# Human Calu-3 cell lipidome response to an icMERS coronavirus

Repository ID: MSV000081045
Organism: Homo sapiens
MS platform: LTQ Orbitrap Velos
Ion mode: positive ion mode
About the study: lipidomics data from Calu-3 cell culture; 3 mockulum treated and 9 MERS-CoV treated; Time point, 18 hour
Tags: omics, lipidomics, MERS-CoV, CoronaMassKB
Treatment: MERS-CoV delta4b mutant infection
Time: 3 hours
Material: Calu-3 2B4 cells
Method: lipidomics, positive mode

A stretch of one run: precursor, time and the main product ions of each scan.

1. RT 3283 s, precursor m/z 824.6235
M/Z,Rel. Int.
183.9847,60
185.0137,13
186.0456,8
436.4330,2
625.5665,26
639.6202,100
700.5256,2
723.6885,7
726.7495,2
742.5818,15
764.5097,2
765.6602,13
766.6237,61
806.7007,5

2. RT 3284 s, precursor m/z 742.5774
M/Z,Rel. Int.
184.0205,59
502.4017,3
601.6021,100
681.6644,2
682.5681,19
683.5558,8

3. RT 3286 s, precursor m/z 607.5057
M/Z,Rel. Int.
134.9877,3
201.1216,3
211.1082,3
261.2231,5
265.2644,8
266.2054,7
267.1870,5
277.2886,3
279.2209,100
291.2802,3
309.2490,6
533.5995,3
551.2788,8
589.6342,13

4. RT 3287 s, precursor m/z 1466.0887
M/Z,Rel. Int.
718.6519,18
719.7488,24
720.6588,19
731.6364,28
732.7081,83
734.6028,100
735.6221,37
745.7780,7
746.6555,14
747.6023,17
748.7214,25
749.6981,6
917.6166,43
918.6614,45

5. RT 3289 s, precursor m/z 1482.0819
M/Z,Rel. Int.
716.6907,84
730.8668,10
734.7314,63
735.6009,86
736.8246,45
745.7550,12
746.7413,57
747.7961,76
748.7749,52
750.7880,11
760.7068,10
766.6384,100
780.7809,14
1423.2068,15

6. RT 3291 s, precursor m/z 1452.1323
M/Z,Rel. Int.
716.6193,3
717.8208,6
718.6356,100
719.5911,6
732.6647,11
734.6118,67
735.5830,7
748.6183,14
901.6656,4
917.6484,10
1393.0734,4

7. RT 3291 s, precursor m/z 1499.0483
M/Z,Rel. Int.
732.7422,74
733.7997,48
750.7793,58
756.7059,78
757.7209,79
764.6648,100
765.7592,61
766.7459,53
767.7630,56
768.7130,55
781.8124,37
792.6960,47
951.8468,52
1132.2611,52

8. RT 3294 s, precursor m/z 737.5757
M/Z,Rel. Int.
124.9997,7
184.0731,100
185.0767,36
186.0775,27
187.0810,3

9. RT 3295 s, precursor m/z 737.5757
M/Z,Rel. Int.
184.0064,100
184.9867,37
185.9843,25
187.0035,3

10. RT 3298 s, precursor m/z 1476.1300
M/Z,Rel. Int.
718.6395,39
734.6461,65
735.6364,31
736.6165,15
742.6686,19
743.6797,36
744.6511,100
748.6456,13
757.6669,5
758.6960,11
760.6371,25
774.6602,5
917.7524,9
1419.1180,9

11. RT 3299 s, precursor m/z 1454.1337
M/Z,Rel. Int.
718.6201,87
719.6335,100
720.6324,22
732.6896,7
733.7035,12
734.6512,56
735.6453,61
736.6813,13
748.6436,12
749.6592,14
902.6980,5
917.6532,9
918.6678,9
1394.0984,7

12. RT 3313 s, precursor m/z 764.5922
M/Z,Rel. Int.
124.9997,2
184.0731,100
185.0768,42
186.0776,45
187.0809,10

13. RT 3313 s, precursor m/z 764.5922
M/Z,Rel. Int.
184.0201,100
184.9941,50
186.0068,51
187.0862,12
705.6443,8

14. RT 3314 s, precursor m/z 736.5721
M/Z,Rel. Int.
184.0731,100
185.0767,26
186.0775,11
736.5766,4

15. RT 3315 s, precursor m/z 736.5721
M/Z,Rel. Int.
184.0189,100
185.0355,28
186.0448,12
378.2675,4

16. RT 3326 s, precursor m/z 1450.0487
M/Z,Rel. Int.
361.3467,12
362.2995,6
364.2676,37
365.2508,18
583.5605,7
584.6479,9
585.5907,5
707.6072,4
724.6097,64
725.6183,100
726.5812,49
946.8782,7
947.8997,19
948.9103,21

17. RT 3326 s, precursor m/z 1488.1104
M/Z,Rel. Int.
669.4847,18
718.6311,20
724.6719,13
743.7501,20
744.6552,32
758.7076,25
760.6063,19
769.5577,13
770.8616,31
782.6204,100
833.8282,17
911.6368,42
1204.9410,13
1221.8314,20

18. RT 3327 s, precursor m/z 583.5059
M/Z,Rel. Int.
135.1003,4
201.2442,6
203.1743,8
261.2850,4
267.2545,6
269.2488,18
271.2705,6
277.2862,6
279.3086,100
285.2647,17
425.4981,5
491.5864,15
547.7249,5
565.6293,26

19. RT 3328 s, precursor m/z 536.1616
M/Z,Rel. Int.
147.0658,16
149.0450,44
167.0556,5
221.0846,14
223.0640,11
239.0952,4
281.0514,100
299.0617,65
326.9660,13
341.0180,16
344.9766,15
359.0289,10
415.0372,52
503.1074,3

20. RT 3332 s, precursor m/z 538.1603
M/Z,Rel. Int.
147.0655,26
149.0448,73
151.0414,18
221.0843,17
281.0511,91
282.0513,44
283.0482,100
299.0612,56
300.0620,28
301.0590,68
328.9631,18
343.0152,22
346.9739,20
417.0344,87

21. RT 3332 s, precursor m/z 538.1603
M/Z,Rel. Int.
281.0288,9
282.0444,5
283.0249,12
299.0488,3
301.0224,3
504.2336,3
505.1532,42
521.0929,100

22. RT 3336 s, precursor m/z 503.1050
M/Z,Rel. Int.
147.0655,38
149.0447,100
167.0553,12
221.0842,27
225.0424,2
239.0947,7
281.0508,93
299.0612,57
324.9858,2
326.9653,34
341.0175,20
344.9759,39
359.0281,14
415.0365,27

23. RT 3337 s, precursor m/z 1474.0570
M/Z,Rel. Int.
364.3149,58
387.3184,23
390.4142,14
583.6514,14
609.5591,16
724.5464,72
725.6558,76
733.8389,33
749.7371,17
750.7848,100
751.6395,76
758.7307,13
783.8596,12
973.7053,24

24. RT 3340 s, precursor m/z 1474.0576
M/Z,Rel. Int.
364.3409,33
387.3479,31
389.2357,7
390.4010,14
583.7754,11
609.4536,12
724.6622,56
742.9202,9
750.0660,6
750.7133,100
782.6571,6
948.0703,6
972.9497,19
1474.0505,6

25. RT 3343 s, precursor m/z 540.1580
M/Z,Rel. Int.
147.0654,23
149.0447,67
149.0622,20
151.0414,50
281.0510,32
282.0511,28
283.0482,100
284.0483,35
285.0454,39
299.0607,21
300.0620,21
301.0588,68
302.0592,25
303.0557,28

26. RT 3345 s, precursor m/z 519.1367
M/Z,Rel. Int.
147.0655,24
149.0447,59
167.0551,5
207.0304,4
221.0841,12
223.0641,6
225.0421,7
281.0508,100
299.0612,67
326.9656,19
341.0165,10
344.9760,22
359.0290,6
415.0349,9

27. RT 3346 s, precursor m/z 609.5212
M/Z,Rel. Int.
171.1452,5
185.2338,5
227.2370,5
269.3278,7
277.2952,6
279.2807,100
285.3466,8
287.2840,6
305.3510,25
311.2632,10
517.6979,7
535.6882,6
573.6034,5
591.6284,44

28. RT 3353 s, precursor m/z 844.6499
M/Z,Rel. Int.
184.0474,8
645.6854,2
658.7288,3
659.7817,21
661.6185,3
703.7766,3
784.7310,8
785.6892,56
786.7234,100
787.4014,2
826.8629,2

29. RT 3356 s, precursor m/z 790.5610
M/Z,Rel. Int.
124.9996,3
146.9817,6
184.0731,100
185.0768,38
186.0775,37
187.0809,8

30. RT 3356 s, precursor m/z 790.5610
M/Z,Rel. Int.
184.0104,58
185.0453,23
186.0353,18
187.0594,5
605.6815,100
649.6958,6
731.6014,35
747.6585,4

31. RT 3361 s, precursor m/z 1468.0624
M/Z,Rel. Int.
390.3456,22
577.7008,85
706.6810,12
707.7228,26
718.5881,34
732.7252,12
733.8423,22
734.8057,49
735.7443,22
748.6882,20
750.6763,100
761.7158,23
917.5811,10
966.9282,14

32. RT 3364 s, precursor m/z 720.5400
M/Z,Rel. Int.
184.0731,100
185.0768,12
186.0777,3
577.5172,4
578.5209,6
579.5248,48

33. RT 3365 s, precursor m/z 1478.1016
M/Z,Rel. Int.
692.7438,33
693.7400,35
718.6855,91
719.7233,100
732.7572,14
733.7283,21
734.6183,11
745.8018,10
760.6857,81
761.7029,98
786.7325,20
787.7660,30
801.9196,10
1420.0779,12

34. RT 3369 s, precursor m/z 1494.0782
M/Z,Rel. Int.
577.6691,12
578.7223,17
733.6963,16
734.6579,91
735.6680,81
748.7605,17
749.7333,14
760.6827,100
761.6570,99
774.7173,12
775.6913,21
776.6690,23
777.7135,23
944.8242,17

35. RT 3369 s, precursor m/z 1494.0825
M/Z,Rel. Int.
577.5951,7
732.6840,28
733.6777,45
734.6548,100
748.6570,12
760.7220,96
761.6713,34
762.6306,13
774.7155,20
776.6979,20
917.8003,6
943.8267,13
944.7899,7
1435.1775,7

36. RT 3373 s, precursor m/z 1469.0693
M/Z,Rel. Int.
390.4184,7
577.5415,26
578.7488,6
579.5313,6
611.6491,68
717.7964,7
718.7061,17
719.6842,15
720.8971,5
734.9361,10
750.2042,7
750.9276,8
751.5917,21
752.6786,100

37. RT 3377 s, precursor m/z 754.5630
M/Z,Rel. Int.
95.0851,2
97.1009,5
111.1159,3
146.9818,100
184.0732,14
277.8296,2
549.5264,49
571.5095,21
577.5265,2
599.4941,2
613.5323,2
695.4974,70
754.5710,5

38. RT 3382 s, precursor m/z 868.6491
M/Z,Rel. Int.
464.5602,2
587.7316,3
657.7854,3
669.6541,3
681.6714,3
683.6459,62
685.6182,3
770.7941,3
808.8123,6
809.7408,17
810.6870,100
850.7302,9
851.7194,3

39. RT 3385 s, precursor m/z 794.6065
M/Z,Rel. Int.
184.0147,39
651.7131,4
652.7291,27
653.6107,100
734.5743,6
735.5840,2

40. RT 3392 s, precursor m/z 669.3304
M/Z,Rel. Int.
277.2677,11
295.2596,100
340.0289,32
650.2226,2
650.9155,2
652.2422,88

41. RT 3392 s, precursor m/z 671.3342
M/Z,Rel. Int.
266.2544,8
267.2378,2
277.2624,7
278.3494,2
295.2359,58
296.2556,21
297.3264,20
339.9773,12
341.0049,7
342.0036,18
652.7297,7
654.2296,100

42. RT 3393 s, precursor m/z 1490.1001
M/Z,Rel. Int.
603.6602,63
604.6421,100
605.6558,51
704.7449,4
719.9000,4
720.6925,3
730.7363,4
732.7114,4
744.6139,56
745.6555,82
746.7509,33
758.7733,3
770.8002,3
772.5963,2

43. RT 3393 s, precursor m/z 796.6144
M/Z,Rel. Int.
184.0168,100
184.9446,12
613.5972,9
654.6445,5
655.6374,7
736.8965,4
737.5933,42

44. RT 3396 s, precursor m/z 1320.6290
M/Z,Rel. Int.
510.5614,100
603.7240,58
726.6696,90
732.5903,54
770.6953,60
781.0953,66
859.6320,50
901.7239,93
934.3191,60
1090.2142,57
1149.4945,61
1191.3978,71
1275.6969,78
1291.0253,74

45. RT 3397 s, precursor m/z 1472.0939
M/Z,Rel. Int.
364.3606,34
365.3443,10
587.5624,7
603.6580,68
604.6877,100
605.6595,40
726.6564,43
727.6703,46
728.7029,29
744.6285,68
745.6917,86
746.7127,25
968.0090,12
968.9640,11

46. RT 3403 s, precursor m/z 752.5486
M/Z,Rel. Int.
360.3007,25
361.3261,18
363.3555,21
364.3377,49
365.3131,63
366.3259,31
388.3642,28
389.3763,20
390.3400,63
392.3542,70
393.3596,100
394.3434,57
611.6312,74
734.6497,60

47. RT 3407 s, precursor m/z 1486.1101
M/Z,Rel. Int.
577.6526,29
578.7329,11
627.7397,35
628.6964,76
629.5156,6
690.6459,5
718.6016,98
719.6973,43
732.6450,6
768.6995,100
769.8091,89
783.9170,5
902.7620,6
934.9128,5

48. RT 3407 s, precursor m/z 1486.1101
M/Z,Rel. Int.
341.3828,2
577.5777,19
627.5637,36
718.6349,63
732.7286,7
768.6216,100
782.6622,9
901.7354,3
951.7477,2
1427.0986,3

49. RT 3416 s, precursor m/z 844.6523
M/Z,Rel. Int.
183.9868,5
310.0645,3
462.3900,7
463.4900,2
604.3875,3
633.6712,3
645.7181,3
658.8304,3
659.6533,100
703.6171,10
784.6299,2
785.6516,14
786.6546,22
826.7844,7

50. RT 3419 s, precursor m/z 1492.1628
M/Z,Rel. Int.
718.6429,91
732.6984,13
744.6818,2
748.6682,2
774.6748,100
775.4033,2
788.6691,16
901.6982,5
957.7134,9
1433.1500,6

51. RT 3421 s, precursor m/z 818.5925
M/Z,Rel. Int.
184.0292,100
508.4755,3
550.4335,16
633.6689,47
676.6658,9
677.6388,16
758.7186,10
759.6383,54
774.6387,11
775.5938,11

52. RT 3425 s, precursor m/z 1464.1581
M/Z,Rel. Int.
718.7410,10
719.9350,23
720.7480,100
721.6963,8
733.7781,2
734.7430,12
744.7326,73
745.7044,21
746.7214,11
758.7175,13
759.7236,4
903.7815,5
927.7209,8
1405.1802,7

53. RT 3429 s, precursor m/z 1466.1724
M/Z,Rel. Int.
720.7526,75
721.6858,100
722.6506,52
734.6989,8
735.6838,12
744.6843,39
745.6790,67
746.6515,48
758.6477,8
759.6746,13
760.6947,11
928.7103,9
929.7074,8
1407.1575,11

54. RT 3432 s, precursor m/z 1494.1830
M/Z,Rel. Int.
718.6578,3
719.7887,7
720.6697,100
734.6727,14
747.7413,2
774.6669,78
775.6373,8
776.6609,4
788.6541,15
903.7417,3
957.7400,10
1435.1469,7

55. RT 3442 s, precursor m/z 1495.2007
M/Z,Rel. Int.
124.9998,5
184.0731,100
185.0768,14
186.0774,5
198.0893,2

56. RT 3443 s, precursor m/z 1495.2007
M/Z,Rel. Int.
720.7046,44
721.7018,78
722.7399,39
746.7451,26
747.7426,64
748.7247,100
749.7173,68
750.7869,24
762.8334,15
763.7373,15
774.7908,30
775.7086,54
776.7282,35
1437.3112,17

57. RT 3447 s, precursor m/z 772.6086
M/Z,Rel. Int.
184.0338,100
185.0015,22
186.0188,4
504.4107,4
505.4536,6
506.4573,4
507.4489,2
711.6826,3
712.6547,16
713.6363,4
729.7251,4

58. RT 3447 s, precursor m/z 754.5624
M/Z,Rel. Int.
95.0852,3
120.9660,4
164.0083,14
266.2840,5
267.2876,5
364.2617,13
365.2646,17
366.2669,8
389.3048,51
390.3084,100
391.3113,71
591.5339,8
613.5120,12
711.4933,7

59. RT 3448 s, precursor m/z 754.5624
M/Z,Rel. Int.
266.2798,5
267.2816,3
364.2727,82
365.2829,100
366.2910,50
389.3190,27
390.3468,48
391.3292,40
613.5872,23
695.5894,11
711.5797,31
735.7497,8
736.6526,39

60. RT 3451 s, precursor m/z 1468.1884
M/Z,Rel. Int.
720.7358,59
721.7219,91
722.6917,50
734.7391,9
735.7380,16
736.7467,8
746.7567,56
747.7482,100
748.7085,59
760.7322,8
761.7554,16
762.7163,9
930.8354,9
1409.2433,9
